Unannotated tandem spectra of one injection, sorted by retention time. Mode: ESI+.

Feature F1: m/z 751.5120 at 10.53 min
#mass	Relative intensity
115.087	16
355.296	3
373.306	14
376.259	100
394.270	3
749.558	2

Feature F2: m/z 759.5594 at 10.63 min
#mass	Relative intensity
84.081	19
102.091	11
119.119	3
138.092	2
165.103	6
183.113	8
201.123	100
219.134	18
283.129	5
319.234	27
401.239	9
423.321	6
441.332	7
757.540	21
759.555	59

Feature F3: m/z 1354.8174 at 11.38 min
#mass	Relative intensity
156.042	3
297.243	31
434.267	6
452.277	100
903.545	31
1354.815	10

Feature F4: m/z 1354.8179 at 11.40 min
#mass	Relative intensity
156.042	3
297.242	25
434.266	7
452.276	100
903.544	28
1354.813	10

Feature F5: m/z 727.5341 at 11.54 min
#mass	Relative intensity
84.081	24
102.091	13
109.101	2
121.101	3
135.117	4
165.102	9
183.112	13
185.129	20
201.123	100
223.205	18
303.239	32
308.296	12
324.288	7
385.243	4
407.328	11
423.322	10
725.552	41
727.531	61

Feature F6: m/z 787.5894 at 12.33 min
#mass	Relative intensity
84.081	21
102.091	10
119.119	3
165.103	5
183.114	8
201.124	100
219.134	21
283.130	3
319.234	25
401.239	9
451.352	9
469.363	7
787.587	79

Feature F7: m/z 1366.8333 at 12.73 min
#mass	Relative intensity
594.344	6
707.376	5
709.370	100
1364.823	12
1366.835	23

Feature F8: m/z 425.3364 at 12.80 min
#mass	Relative intensity
84.080	13
102.091	30
154.085	5
201.123	100
425.337	24

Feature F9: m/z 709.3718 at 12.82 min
#mass	Relative intensity
84.081	3
211.053	2
227.048	2
239.049	3
252.046	2
257.058	3
378.211	3
433.256	3
477.242	2
594.344	12
596.357	6
709.369	100

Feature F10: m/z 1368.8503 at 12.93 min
#mass	Relative intensity
596.359	5
709.372	32
711.386	100
1366.841	12
1368.853	28

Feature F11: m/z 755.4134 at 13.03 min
#mass	Relative intensity
84.080	7
201.123	34
255.043	4
314.057	7
414.157	7
640.385	7
755.409	100

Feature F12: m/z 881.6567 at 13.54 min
#mass	Relative intensity
84.081	25
102.091	5
165.102	4
184.097	4
201.123	59
219.134	19
223.206	8
423.321	7
441.332	100

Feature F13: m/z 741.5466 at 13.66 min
#mass	Relative intensity
84.081	29
119.118	5
201.124	100
319.235	21
741.547	83

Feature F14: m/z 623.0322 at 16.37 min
#mass	Relative intensity
125.992	9
186.964	5
204.975	4
229.922	4
247.934	4
250.253	11
267.942	6
269.937	12
287.948	7
289.944	15
291.939	8
309.952	5
331.954	25
333.949	5
350.238	9
351.960	16
353.955	8
373.966	8
393.971	39
395.967	8
413.977	24
415.973	18
455.988	25
475.994	26
477.990	37
540.006	72
558.017	27
623.032	100

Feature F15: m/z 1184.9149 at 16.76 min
#mass	Relative intensity
334.242	18
338.236	10
352.252	77
556.438	5
574.450	24
592.460	100

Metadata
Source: Tenacibaculum
Instrument: impact II
Medium: agar
Strain: Cn-5-34
Extract: Wet
Project: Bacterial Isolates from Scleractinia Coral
